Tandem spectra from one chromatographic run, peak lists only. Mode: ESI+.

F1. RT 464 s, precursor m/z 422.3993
105.072: 10
117.091: 10
118.077: 9
119.086: 10
125.138: 10
133.083: 13
134.093: 10
141.110: 11
143.087: 10
151.099: 11
165.153: 14
177.112: 25
178.123: 10
195.124: 53
201.126: 9
222.102: 10
251.053: 11
255.278: 10
283.233: 9
300.045: 11
335.174: 10
336.183: 9
339.164: 7
339.286: 7
357.192: 20
359.202: 12
364.929: 9
389.351: 9
405.355: 100
406.358: 9
420.308: 11

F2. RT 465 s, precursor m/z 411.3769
107.049: 41
107.078: 54
108.056: 46
109.059: 56
117.068: 49
122.105: 63
125.130: 32
133.059: 54
147.118: 37
149.133: 100
157.098: 56
161.093: 56
182.106: 46
183.116: 51
195.112: 54
217.079: 51
281.169: 51
281.223: 46
314.197: 56
323.221: 44
327.226: 32
328.218: 49
339.221: 41
340.226: 61
357.239: 39
389.243: 49
393.349: 34
396.409: 90
396.435: 85
409.306: 59
409.334: 51

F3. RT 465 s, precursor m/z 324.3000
98.100: 8
105.068: 9
109.100: 8
111.121: 10
123.118: 11
125.095: 23
126.103: 9
135.118: 30
137.134: 8
139.112: 13
139.147: 11
149.134: 20
150.137: 8
153.129: 20
157.126: 13
157.156: 14
163.149: 29
171.139: 15
177.165: 19
178.165: 13
181.159: 13
185.156: 13
191.179: 15
195.174: 12
196.175: 15
199.170: 13
205.195: 15
213.182: 21
247.242: 61
265.254: 100
266.255: 29
283.264: 24
284.294: 42
285.278: 52
286.282: 8
303.290: 12

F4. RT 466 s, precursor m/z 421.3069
121.029: 10
121.064: 9
125.133: 10
137.096: 10
145.012: 10
149.021: 10
155.039: 10
169.119: 10
195.125: 24
221.188: 11
234.164: 9
263.249: 11
280.203: 11
297.132: 9
337.179: 10
339.287: 100
340.290: 52
357.187: 7
377.341: 11
381.211: 11
390.329: 11
391.669: 11
402.302: 9
402.357: 7
405.363: 8
406.295: 11
406.354: 13
419.312: 14

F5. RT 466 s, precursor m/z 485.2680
95.050: 19
102.068: 23
123.113: 19
133.090: 18
141.117: 27
142.938: 57
145.096: 27
162.102: 18
171.099: 20
172.093: 26
177.109: 22
185.129: 21
199.143: 28
210.114: 24
213.148: 19
221.001: 19
221.137: 30
239.116: 21
241.137: 25
280.823: 21
314.310: 25
315.315: 19
328.286: 24
357.238: 21
362.230: 27
362.730: 24
403.166: 19
424.108: 20
441.222: 34
442.226: 28
451.331: 20
462.343: 19
466.357: 20
471.351: 30
482.365: 21
483.368: 100

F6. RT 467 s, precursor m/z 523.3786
111.082: 24
131.087: 26
142.935: 26
144.107: 24
153.087: 28
153.161: 29
174.138: 26
193.126: 24
203.133: 24
211.101: 33
219.146: 27
227.124: 29
240.893: 24
245.137: 29
246.134: 28
264.127: 26
267.121: 31
277.216: 24
277.243: 29
283.177: 40
284.178: 27
294.697: 29
309.282: 77
310.285: 33
311.283: 31
383.310: 27
436.068: 28
480.398: 42
481.807: 31
485.258: 26
489.349: 44
493.847: 29
503.395: 31
520.372: 37
521.219: 72
521.351: 100

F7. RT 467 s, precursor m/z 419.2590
107.071: 9
111.116: 7
120.081: 14
121.029: 7
125.056: 7
130.999: 7
132.089: 7
149.026: 7
162.129: 9
203.173: 10
203.192: 7
235.246: 8
239.245: 8
247.160: 7
253.106: 8
275.164: 10
303.277: 8
334.170: 7
339.287: 100
339.340: 7
340.292: 18
341.288: 14
354.210: 10
357.191: 6
359.051: 7
384.326: 6
405.334: 7
416.457: 8
417.173: 6

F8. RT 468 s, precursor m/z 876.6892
133.086: 70
160.108: 35
174.107: 37
177.113: 30
197.131: 33
219.138: 37
221.135: 40
233.065: 33
261.047: 46
272.001: 37
283.264: 35
293.204: 33
312.909: 33
313.295: 32
327.207: 39
383.319: 28
426.284: 35
441.223: 30
463.391: 33
471.351: 42
501.943: 40
533.199: 53
533.379: 30
559.209: 35
564.454: 42
573.288: 42
573.354: 32
585.294: 37
592.101: 35
697.616: 32
749.828: 37
786.357: 33
859.639: 100
860.631: 39
861.641: 54
874.372: 35

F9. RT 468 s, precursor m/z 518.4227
107.085: 15
112.086: 8
123.116: 10
125.094: 14
126.099: 9
137.098: 10
145.111: 11
149.055: 8
161.098: 8
171.102: 8
172.114: 7
173.117: 9
179.146: 10
190.110: 9
222.091: 8
227.128: 51
228.133: 15
243.125: 13
245.139: 100
246.144: 15
281.063: 9
283.170: 9
289.207: 8
303.170: 8
309.325: 8
313.274: 62
314.281: 14
318.991: 7
321.176: 7
435.208: 13
460.293: 10
480.537: 9
481.344: 12
483.369: 21
484.375: 39
507.854: 9

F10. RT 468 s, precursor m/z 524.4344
121.094: 25
124.037: 35
141.165: 29
204.089: 27
211.090: 24
223.075: 31
239.233: 28
243.126: 27
259.097: 33
315.291: 39
316.315: 25
327.207: 31
335.764: 28
426.214: 28
441.227: 51
442.229: 20
457.210: 29
479.391: 83
489.351: 24
498.764: 29
507.390: 44
511.143: 25
521.213: 17
521.340: 100
522.212: 35
522.344: 32

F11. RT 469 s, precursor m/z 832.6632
117.091: 41
133.089: 29
155.128: 50
173.132: 34
175.132: 34
184.073: 41
191.112: 40
209.136: 47
209.156: 52
214.168: 34
247.017: 36
265.172: 33
266.170: 38
269.041: 34
269.730: 34
282.094: 34
313.304: 34
320.228: 43
335.225: 33
337.106: 64
370.323: 33
419.239: 57
421.144: 34
427.307: 33
449.274: 33
521.348: 47
523.340: 31
573.502: 66
592.357: 33
639.490: 36
695.388: 33
785.031: 34
794.535: 38
801.263: 36
815.613: 100
816.591: 88

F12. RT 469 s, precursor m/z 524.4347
133.085: 37
177.116: 25
221.132: 26
223.052: 24
230.153: 32
239.226: 25
242.259: 24
250.126: 30
257.241: 26
271.273: 30
275.089: 27
283.179: 36
315.290: 19
323.191: 23
335.294: 26
373.252: 26
384.743: 30
441.231: 17
478.826: 25
479.404: 49
480.407: 15
483.335: 23
490.341: 25
508.426: 23
517.878: 24
521.216: 17
521.340: 88
522.351: 100
522.618: 21

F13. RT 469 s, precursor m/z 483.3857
97.104: 41
114.097: 47
125.096: 39
133.080: 41
135.085: 49
155.079: 41
161.010: 39
162.908: 37
165.169: 45
171.111: 47
177.116: 39
179.106: 45
189.110: 57
190.113: 37
201.984: 45
209.136: 49
226.046: 41
227.125: 100
228.132: 74
229.132: 37
239.236: 61
239.266: 37
287.209: 43
330.918: 45
339.120: 45
340.285: 45
374.232: 41
395.017: 39
435.370: 65
436.379: 82
441.302: 41
442.280: 43
456.075: 39
467.371: 41
481.320: 51
481.339: 55

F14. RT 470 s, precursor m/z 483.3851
97.102: 50
119.083: 29
123.117: 34
125.097: 68
133.087: 33
137.130: 26
143.142: 26
153.092: 28
171.098: 39
172.101: 47
189.109: 41
190.115: 50
195.140: 26
208.098: 32
221.226: 30
227.127: 83
228.125: 29
230.890: 26
239.238: 96
246.174: 26
265.023: 28
267.147: 28
303.277: 26
336.836: 30
345.698: 26
409.346: 28
425.238: 29
427.261: 29
435.369: 100
436.366: 57
441.238: 41
445.369: 55
459.291: 26
464.406: 30
480.398: 37
481.384: 45

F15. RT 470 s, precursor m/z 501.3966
97.061: 7
101.094: 7
107.083: 6
119.090: 7
123.085: 7
125.092: 5
145.068: 12
171.099: 21
178.117: 8
189.112: 7
190.950: 6
201.169: 7
219.117: 7
224.104: 7
227.075: 8
227.128: 32
228.134: 12
240.233: 6
245.139: 50
246.140: 5
259.101: 7
313.274: 23
314.273: 5
327.259: 6
341.298: 6
456.292: 7
461.240: 7
467.375: 6
475.278: 7
483.369: 100
483.812: 8
483.842: 7
484.373: 32
485.377: 12
499.354: 7
501.397: 6

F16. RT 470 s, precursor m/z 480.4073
95.060: 29
107.083: 24
127.150: 27
133.091: 30
145.065: 25
159.116: 27
171.106: 26
184.119: 32
189.110: 69
195.173: 24
211.133: 25
216.143: 24
221.137: 24
226.037: 24
227.129: 60
239.151: 100
239.227: 21
248.105: 26
249.133: 31
267.147: 24
339.105: 29
341.188: 30
401.161: 27
435.368: 88
436.370: 39
438.350: 25
455.222: 27
458.312: 31
463.354: 40

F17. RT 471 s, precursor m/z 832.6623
95.087: 36
121.105: 33
131.085: 33
157.103: 47
163.113: 38
169.099: 33
245.132: 31
267.166: 40
278.900: 34
287.186: 38
309.171: 41
340.274: 33
353.075: 33
353.220: 100
358.344: 24
393.217: 38
396.377: 36
471.337: 33
544.966: 33
815.603: 67
816.617: 45
829.560: 47
830.650: 34

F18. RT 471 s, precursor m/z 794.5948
124.996: 41
134.091: 86
147.120: 36
175.129: 39
184.073: 34
215.126: 37
247.179: 42
305.167: 34
353.228: 34
354.215: 36
365.141: 61
366.146: 42
367.189: 32
384.291: 46
451.314: 37
465.383: 36
495.386: 36
497.276: 39
498.258: 36
511.274: 39
512.331: 36
524.289: 34
681.387: 32
759.994: 34
767.488: 36
773.520: 32
790.608: 98
791.469: 24
791.622: 100
792.799: 39

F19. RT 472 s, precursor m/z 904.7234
98.986: 41
129.053: 43
173.151: 100
192.166: 37
231.196: 29
283.153: 47
343.281: 39
351.139: 41
457.314: 39
463.369: 37
561.383: 39
887.677: 49
888.694: 35
902.541: 41
902.587: 37
902.651: 47

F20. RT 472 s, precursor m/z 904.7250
115.112: 45
117.090: 97
131.103: 53
173.155: 53
174.151: 61
196.102: 61
231.197: 66
233.216: 37
289.240: 66
318.086: 55
349.293: 55
351.858: 55
405.323: 89
529.270: 42
629.424: 66
729.583: 55
740.563: 53
749.545: 42
769.583: 53
855.887: 50
869.634: 50
887.618: 37
887.667: 100

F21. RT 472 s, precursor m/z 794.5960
132.066: 54
138.099: 62
141.115: 56
169.073: 59
171.114: 51
191.104: 49
191.142: 51
259.242: 51
291.190: 46
329.242: 49
338.099: 54
383.185: 49
455.278: 51
469.337: 77
487.334: 49
495.346: 36
571.402: 56
581.084: 49
632.516: 59
651.705: 59
689.309: 59
790.608: 100
791.619: 74
791.666: 51
792.561: 36

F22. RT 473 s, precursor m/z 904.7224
115.116: 31
135.080: 26
173.153: 53
174.157: 30
176.138: 32
231.196: 30
232.197: 26
277.183: 31
289.236: 25
331.229: 30
347.272: 32
370.350: 26
398.407: 26
449.307: 27
455.282: 26
466.383: 34
495.359: 27
521.380: 25
528.193: 25
552.394: 26
583.199: 25
721.481: 25
887.677: 38
888.651: 21
893.173: 25
900.675: 25
901.266: 31
901.917: 25
902.605: 17
902.676: 100

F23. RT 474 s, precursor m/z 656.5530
127.143: 12
133.084: 38
141.108: 10
147.081: 10
155.109: 10
156.106: 9
160.123: 9
161.121: 12
167.103: 11
177.112: 35
213.096: 12
221.137: 20
225.257: 10
227.129: 9
231.165: 10
235.133: 9
269.289: 9
313.308: 33
314.310: 10
317.296: 10
339.179: 9
353.226: 9
357.332: 9
371.228: 13
383.212: 9
385.262: 11
387.310: 9
397.784: 10
415.254: 14
437.244: 9
437.822: 12
497.357: 11
639.503: 100
640.507: 39
642.505: 12
653.813: 11

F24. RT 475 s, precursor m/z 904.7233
109.026: 8
115.113: 7
117.089: 9
118.092: 9
150.035: 8
173.155: 15
174.158: 11
201.160: 8
207.011: 8
231.198: 7
232.167: 9
289.234: 9
295.233: 8
307.249: 9
311.128: 8
347.276: 8
352.339: 10
355.080: 9
396.947: 8
397.237: 10
440.175: 8
450.851: 8
462.283: 9
503.918: 8
505.320: 5
553.366: 8
810.559: 8
815.769: 9
871.000: 8
873.184: 8
885.662: 6
886.663: 10
887.679: 9
901.571: 5
901.628: 6
902.679: 100

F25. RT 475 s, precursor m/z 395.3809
105.072: 32
117.070: 51
119.082: 28
125.131: 30
127.154: 32
129.074: 31
131.001: 30
134.107: 38
135.117: 38
143.084: 46
145.099: 46
149.026: 38
150.135: 32
159.114: 32
173.135: 31
175.146: 39
187.146: 30
189.026: 34
193.195: 32
201.164: 100
203.180: 46
209.130: 35
221.220: 31
231.204: 32
255.216: 84
256.217: 45
283.240: 30
287.273: 32
297.260: 46
303.301: 30
313.289: 42
315.296: 41
348.346: 42
375.267: 32
377.318: 43
393.307: 46

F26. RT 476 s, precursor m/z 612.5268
89.061: 12
105.035: 15
133.084: 40
138.057: 14
141.172: 12
155.086: 11
159.116: 11
177.113: 31
177.155: 11
189.116: 13
198.054: 12
213.105: 12
233.064: 11
239.143: 12
265.158: 20
287.688: 16
294.127: 11
309.200: 11
311.289: 13
313.306: 16
317.207: 12
327.203: 12
369.168: 12
371.231: 23
395.363: 12
397.359: 12
407.494: 12
413.365: 12
415.386: 13
462.984: 12
465.387: 14
546.312: 12
595.478: 100
596.484: 44
597.485: 22
609.406: 12

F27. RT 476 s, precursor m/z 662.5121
91.055: 53
111.042: 47
111.084: 58
141.117: 47
151.097: 100
161.098: 53
195.043: 44
197.008: 44
199.091: 47
199.175: 44
229.216: 44
233.192: 53
241.143: 49
264.088: 49
298.291: 49
309.202: 47
311.255: 49
327.228: 49
362.207: 51
363.237: 58
366.351: 49
384.143: 51
389.198: 58
397.304: 47
407.293: 47
456.330: 47
475.326: 47
497.339: 47
601.401: 49
625.434: 56
641.492: 49
642.521: 53
658.538: 58
659.447: 58
659.538: 51
660.532: 49

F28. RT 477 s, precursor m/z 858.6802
119.088: 47
133.084: 100
177.119: 51
190.112: 51
221.137: 47
227.048: 44
265.165: 47
296.200: 47
311.163: 42
332.177: 47
343.277: 42
350.129: 44
385.996: 47
400.246: 42
403.279: 49
431.315: 44
439.314: 67
439.366: 51
440.322: 36
441.330: 36
485.214: 33
495.355: 51
497.255: 49
563.278: 44
680.997: 47
815.258: 49
841.607: 58
842.595: 53
843.638: 33

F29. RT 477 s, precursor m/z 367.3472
95.087: 13
97.104: 9
99.008: 7
104.936: 8
108.091: 14
109.100: 8
111.042: 9
115.057: 8
117.071: 7
118.074: 8
121.105: 9
123.119: 8
130.079: 9
131.092: 11
133.104: 16
139.143: 10
143.089: 10
145.101: 26
147.115: 16
157.101: 8
159.116: 23
160.123: 8
175.152: 8
187.150: 9
193.195: 8
199.154: 8
203.184: 9
213.158: 7
233.235: 9
235.139: 9
245.225: 7
247.241: 16
261.252: 12
270.233: 10
307.687: 9
365.136: 100

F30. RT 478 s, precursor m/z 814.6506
117.089: 54
126.098: 51
148.079: 57
211.061: 51
221.134: 51
228.161: 70
267.160: 59
343.332: 59
397.324: 65
417.264: 54
449.341: 59
485.253: 86
511.346: 35
533.451: 54
645.881: 54
797.590: 100
797.639: 51
798.028: 51
798.617: 84

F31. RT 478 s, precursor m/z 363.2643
105.034: 46
121.025: 34
149.023: 100
150.028: 38
151.098: 34
163.078: 100
164.078: 97
259.235: 31

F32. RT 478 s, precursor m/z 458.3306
111.046: 6
117.096: 8
141.020: 6
141.117: 8
149.021: 8
151.097: 23
153.125: 6
159.096: 6
161.131: 7
185.132: 7
217.167: 6
231.240: 7
261.191: 7
279.156: 7
293.108: 6
301.307: 7
313.296: 6
361.333: 100
362.335: 22
363.344: 10
378.361: 11
385.227: 6
401.245: 7
412.385: 7
453.015: 7
455.345: 5

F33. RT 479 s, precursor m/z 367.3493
93.068: 6
95.087: 6
105.072: 7
106.071: 5
107.967: 7
109.103: 11
111.115: 12
111.141: 6
121.103: 8
123.119: 6
128.156: 6
131.087: 6
133.102: 13
145.102: 17
147.116: 12
153.163: 11
157.099: 8
159.053: 6
159.116: 12
161.133: 7
165.169: 6
171.121: 6
173.132: 23
193.197: 10
213.164: 7
219.209: 6
234.234: 6
241.195: 6
247.246: 9
255.207: 10
273.256: 8
285.254: 6
301.281: 8
313.278: 6
327.037: 6
365.135: 100

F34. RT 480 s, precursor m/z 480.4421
106.073: 4
133.085: 9
134.091: 4
161.116: 3
177.109: 6
195.129: 4
221.141: 6
223.131: 4
239.148: 43
240.156: 4
271.296: 5
275.197: 4
280.163: 4
283.290: 4
313.311: 18
314.313: 6
340.212: 4
341.276: 6
357.335: 12
375.339: 3
383.315: 16
397.189: 4
399.287: 3
414.782: 4
415.361: 4
419.372: 6
419.403: 3
463.270: 10
463.401: 100
464.266: 3
464.403: 18
465.409: 6
466.406: 3

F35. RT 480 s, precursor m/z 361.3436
105.034: 12
149.020: 29
151.098: 5
163.076: 100
164.079: 9
244.023: 5
295.886: 5
299.278: 6
344.272: 7
351.280: 7
359.330: 6

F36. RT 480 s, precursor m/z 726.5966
111.115: 31
119.083: 25
131.067: 36
133.087: 43
135.118: 28
137.131: 27
139.150: 40
155.109: 27
176.104: 25
221.140: 31
237.152: 27
250.249: 25
260.170: 29
265.171: 27
295.065: 27
339.328: 31
359.224: 25
365.134: 35
371.257: 32
385.234: 21
401.145: 25
435.225: 19
436.243: 24
459.276: 29
471.264: 27
483.370: 31
485.254: 19
551.361: 27
688.402: 27
691.466: 27
709.545: 100
710.538: 72
710.720: 20
712.548: 29
717.006: 27
724.522: 21

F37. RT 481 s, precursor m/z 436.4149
98.986: 6
107.071: 8
126.022: 6
133.085: 24
134.092: 10
141.091: 6
177.110: 7
178.117: 10
187.044: 7
195.123: 48
196.125: 8
225.255: 15
240.236: 6
251.042: 6
313.313: 13
357.343: 5
364.303: 6
392.340: 6
403.350: 5
419.374: 100
419.994: 6
420.378: 32
421.379: 12
422.381: 7
430.819: 7
433.361: 6
434.195: 5

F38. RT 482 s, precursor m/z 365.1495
121.031: 42
137.131: 48
149.024: 100
164.987: 46
199.154: 50
223.093: 48
225.239: 40
227.174: 42
243.101: 79
247.054: 52
363.243: 85

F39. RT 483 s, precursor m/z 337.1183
153.122: 50
178.191: 48
201.112: 50
232.172: 58
257.244: 50
285.271: 48
298.303: 100

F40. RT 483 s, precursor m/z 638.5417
125.131: 11
133.085: 17
151.091: 9
158.965: 9
177.117: 15
199.132: 11
205.104: 9
263.239: 9
265.160: 11
283.256: 11
295.052: 8
295.189: 6
309.199: 8
311.258: 9
325.208: 8
339.327: 9
351.298: 8
371.224: 15
383.350: 7
385.351: 7
421.800: 8
451.134: 9
479.792: 9
500.314: 8
559.403: 8
585.452: 8
618.686: 9
620.477: 10
621.496: 100
622.499: 21
624.547: 6
633.460: 9

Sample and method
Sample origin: Homo sapiens
Mass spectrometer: maXis
Sample: material: skin swab
Study: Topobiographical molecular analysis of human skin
